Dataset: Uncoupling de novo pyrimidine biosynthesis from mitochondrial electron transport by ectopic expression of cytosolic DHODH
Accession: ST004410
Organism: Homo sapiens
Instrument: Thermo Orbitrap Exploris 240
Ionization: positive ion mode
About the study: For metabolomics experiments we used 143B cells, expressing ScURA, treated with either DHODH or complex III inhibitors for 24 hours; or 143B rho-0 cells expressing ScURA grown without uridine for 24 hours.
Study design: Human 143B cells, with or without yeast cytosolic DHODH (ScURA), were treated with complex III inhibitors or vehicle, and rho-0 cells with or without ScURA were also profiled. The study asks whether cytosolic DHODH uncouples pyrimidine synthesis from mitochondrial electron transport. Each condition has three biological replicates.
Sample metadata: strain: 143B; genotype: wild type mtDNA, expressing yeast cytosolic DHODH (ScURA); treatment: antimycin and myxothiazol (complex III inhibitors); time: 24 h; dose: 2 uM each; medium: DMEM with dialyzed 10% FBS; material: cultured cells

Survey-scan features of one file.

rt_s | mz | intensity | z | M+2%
1012 | 588.827 | 7.3e4 | - | -
1013 | 299.258 | 1.3e5 | - | -
1013 | 158.986 | 7.4e4 | - | -
1013 | 176.966 | 6.9e4 | - | -
1014 | 190.107 | 5.1e5 | - | -
1014 | 392.915 | 8.8e4 | - | -
1014 | 397.993 | 6.6e4 | - | -
1015 | 574.839 | 1.0e5 | - | -
1015 | 212.089 | 9.6e4 | - | -
1015 | 376.893 | 9.1e4 | - | -
1015 | 416.874 | 6.2e4 | - | -
1016 | 259.966 | 1.2e5 | - | -
1018 | 274.915 | 6.5e4 | - | -
1019 | 280.994 | 1.7e5 | - | -
1019 | 431.909 | 7.2e4 | - | -
1020 | 104.071 | 1.0e6 | - | -
1020 | 195.088 | 1.6e5 | - | -
1020 | 272.230 | 6.3e4 | - | -
1022 | 284.197 | 6.8e5 | - | -
1022 | 194.102 | 6.2e4 | - | -
1023 | 214.091 | 6.1e5 | - | -
1023 | 148.097 | 1.6e5 | - | -
1023 | 308.091 | 7.4e4 | - | -
1027 | 462.845 | 1.8e5 | - | -
1027 | 286.881 | 1.7e5 | - | -
1028 | 97.991 | 1.5e5 | - | -
1028 | 115.964 | 1.1e5 | - | -
1030 | 255.945 | 1.7e5 | - | -
1030 | 166.107 | 1.1e5 | - | -
1031 | 178.107 | 2.3e5 | - | -
1032 | 212.099 | 1.7e5 | - | -
1032 | 240.143 | 1.3e5 | - | -
1032 | 212.103 | 8.8e4 | - | -
1033 | 139.018 | 8.2e4 | - | -
1034 | 156.991 | 1.7e5 | - | -
1034 | 240.144 | 1.1e5 | - | -
1034 | 277.927 | 9.3e4 | - | -
1036 | 179.091 | 1.1e5 | - | -
1036 | 253.216 | 7.2e4 | - | -
1037 | 428.276 | 1.1e5 | 1 | -
1039 | 841.785 | 9.7e4 | - | -
1040 | 841.702 | 8.9e4 | - | -
1040 | 841.868 | 8.5e4 | - | -
1046 | 100.039 | 1.2e5 | - | -
1047 | 243.207 | 7.4e4 | - | -
1048 | 293.222 | 8.2e4 | - | -
1050 | 234.185 | 1.9e5 | 1 | -
1050 | 212.099 | 1.8e5 | - | -
1050 | 196.118 | 1.0e5 | - | -
1051 | 290.269 | 6.8e4 | - | -
1052 | 220.133 | 3.4e5 | 1 | -
1052 | 161.096 | 1.4e5 | - | -
1052 | 410.041 | 1.4e5 | - | -
1052 | 294.866 | 9.6e4 | - | -
1052 | 308.280 | 1.7e5 | 1 | -
1052 | 291.253 | 1.6e5 | - | -
1053 | 331.002 | 1.4e5 | - | -
1054 | 374.063 | 6.2e4 | - | -
1056 | 327.008 | 3.9e5 | 1 | 101
1057 | 304.248 | 1.3e5 | - | -
1057 | 316.189 | 6.6e4 | - | -
1058 | 199.169 | 1.8e5 | - | -
1058 | 197.129 | 1.8e5 | - | -
1058 | 237.196 | 1.1e5 | - | -
1058 | 259.190 | 8.3e4 | - | -
1058 | 253.191 | 8.2e4 | - | -
1058 | 288.253 | 8.1e4 | - | -
1059 | 287.222 | 7.5e4 | - | -
1060 | 223.181 | 1.9e5 | - | -
1060 | 87.092 | 1.3e5 | - | -
1061 | 228.196 | 3.8e5 | - | -
1061 | 316.285 | 1.2e5 | 1 | -
1061 | 236.201 | 8.8e4 | - | -
1061 | 244.227 | 7.1e4 | - | -
1061 | 298.274 | 6.3e4 | - | -
1062 | 388.227 | 1.6e5 | 1 | -
1062 | 232.181 | 1.3e5 | - | -
1062 | 181.134 | 1.2e5 | - | -
1062 | 278.212 | 1.1e5 | - | -
1062 | 235.181 | 8.2e4 | - | -
1062 | 194.154 | 6.2e4 | - | -
1063 | 279.159 | 7.0e5 | 1 | -
1063 | 328.197 | 1.7e5 | - | -
1063 | 238.180 | 1.4e5 | - | -
1064 | 324.217 | 2.2e5 | - | -
1065 | 149.023 | 2.0e5 | - | -
1066 | 209.154 | 1.1e5 | - | -
1066 | 276.931 | 6.7e4 | - | -
1067 | 275.176 | 2.9e5 | 1 | -
1067 | 225.196 | 2.5e5 | - | -
1067 | 258.243 | 1.1e5 | - | -
1067 | 254.248 | 7.8e4 | - | -
1067 | 205.086 | 7.2e4 | - | -
1067 | 245.201 | 6.2e4 | - | -
1067 | 217.107 | 1.0e5 | - | -
1067 | 182.118 | 1.0e5 | - | -
1068 | 272.259 | 2.1e5 | 1 | -
1069 | 60.056 | 1.1e5 | - | -
1071 | 231.186 | 1.3e5 | - | -
1071 | 391.285 | 1.0e5 | - | -
1071 | 316.847 | 6.6e4 | - | -
1073 | 432.023 | 8.5e4 | - | -
1074 | 220.170 | 8.5e4 | - | -
1074 | 247.181 | 7.6e4 | - | -
1077 | 111.092 | 1.3e5 | - | -
1078 | 419.316 | 1.1e5 | - | -
1080 | 264.899 | 3.4e5 | - | -
1080 | 286.881 | 1.5e5 | - | -
1081 | 146.165 | 6.8e5 | - | -
1081 | 383.400 | 1.0e5 | 1 | -
1082 | 708.512 | 1.1e5 | - | -
1082 | 340.894 | 9.7e4 | - | -
1085 | 338.342 | 5.6e5 | 1 | -
1085 | 680.481 | 1.6e5 | 1 | -
1085 | 454.005 | 6.6e4 | - | -
1086 | 310.192 | 1.6e5 | 1 | -
1086 | 663.454 | 1.0e5 | - | -
1088 | 240.144 | 1.0e5 | - | -
1093 | 74.096 | 8.3e5 | - | -
1093 | 113.107 | 3.7e5 | - | -
1093 | 72.081 | 2.9e5 | - | -
1093 | 112.087 | 7.5e4 | - | -
1098 | 362.876 | 7.1e4 | - | -
1100 | 194.085 | 6.9e5 | - | -
1103 | 158.165 | 9.5e4 | - | -
1103 | 202.922 | 7.1e4 | - | -
1103 | 128.954 | 6.9e5 | - | -
1109 | 171.113 | 1.1e6 | - | -
1111 | 128.954 | 5.8e5 | - | -
1113 | 74.096 | 5.8e5 | - | -
1117 | 115.123 | 3.7e5 | - | -
1119 | 143.154 | 6.5e4 | - | -
1120 | 194.085 | 5.5e5 | - | -
1121 | 171.113 | 1.1e6 | - | -
1121 | 171.149 | 5.6e5 | - | -
1121 | 184.181 | 1.5e5 | - | -
1125 | 226.905 | 8.0e4 | - | -
1126 | 186.912 | 1.0e5 | - | -
1127 | 128.954 | 6.2e5 | - | -
1127 | 234.918 | 2.8e5 | - | -
1131 | 171.113 | 9.5e5 | - | -
1131 | 98.071 | 8.1e4 | - | -
1134 | 128.954 | 6.2e5 | - | -
1136 | 315.301 | 3.1e5 | - | -
1136 | 85.076 | 2.4e5 | - | -
1136 | 103.087 | 1.5e5 | - | -
1140 | 194.085 | 4.8e5 | - | -
1141 | 171.113 | 8.8e5 | - | -
1143 | 128.954 | 6.3e5 | - | -
1143 | 340.882 | 6.3e4 | - | -
1145 | 274.910 | 1.6e5 | - | -
1154 | 194.085 | 4.8e5 | - | -
1154 | 319.895 | 6.2e4 | - | -
1157 | 98.071 | 1.2e5 | - | -
1159 | 85.076 | 3.8e5 | - | -
1159 | 103.087 | 1.7e5 | - | -
1167 | 85.076 | 2.9e5 | - | -
1167 | 103.087 | 1.3e5 | - | -
1168 | 171.149 | 5.5e5 | - | -
1173 | 85.076 | 3.6e5 | - | -
1173 | 98.071 | 1.8e5 | - | -
1173 | 103.087 | 1.4e5 | - | -
1174 | 250.892 | 7.4e4 | - | -
1185 | 212.212 | 1.3e5 | - | -
1188 | 230.248 | 7.9e4 | - | -
1192 | 171.113 | 6.9e5 | - | -
1200 | 171.113 | 7.2e5 | - | -
1202 | 85.076 | 5.8e5 | - | -
1202 | 103.087 | 2.4e5 | - | -
1202 | 98.071 | 2.1e5 | - | -
1205 | 171.113 | 7.4e5 | - | -
1205 | 128.954 | 5.0e5 | - | -
1207 | 217.107 | 7.4e4 | - | -
1208 | 85.076 | 4.4e5 | - | -
1208 | 103.087 | 1.8e5 | - | -
1208 | 98.071 | 9.6e4 | - | -
1214 | 239.139 | 8.3e5 | - | -
1214 | 171.113 | 7.5e5 | - | -
1223 | 128.954 | 5.0e5 | - | -
1225 | 239.139 | 8.8e5 | - | -
1225 | 171.113 | 8.1e5 | - | -
1229 | 217.107 | 6.8e4 | - | -
1230 | 171.149 | 5.3e5 | - | -
1230 | 85.076 | 2.8e5 | - | -
1230 | 103.087 | 1.5e5 | - | -
1234 | 171.113 | 8.6e5 | - | -
1234 | 85.076 | 6.7e5 | - | -
1234 | 103.087 | 2.9e5 | - | -
1234 | 98.071 | 1.9e5 | - | -
1234 | 101.071 | 9.6e4 | - | -
1234 | 110.071 | 6.1e4 | - | -
1235 | 128.954 | 5.1e5 | - | -
1248 | 217.107 | 6.1e4 | - | -
1249 | 128.954 | 4.6e5 | - | -
1255 | 171.113 | 9.3e5 | - | -
1255 | 217.107 | 6.6e4 | - | -
1258 | 128.954 | 4.6e5 | - | -
1260 | 85.076 | 5.7e5 | - | -
1260 | 103.087 | 2.2e5 | - | -
1260 | 98.071 | 1.5e5 | - | -
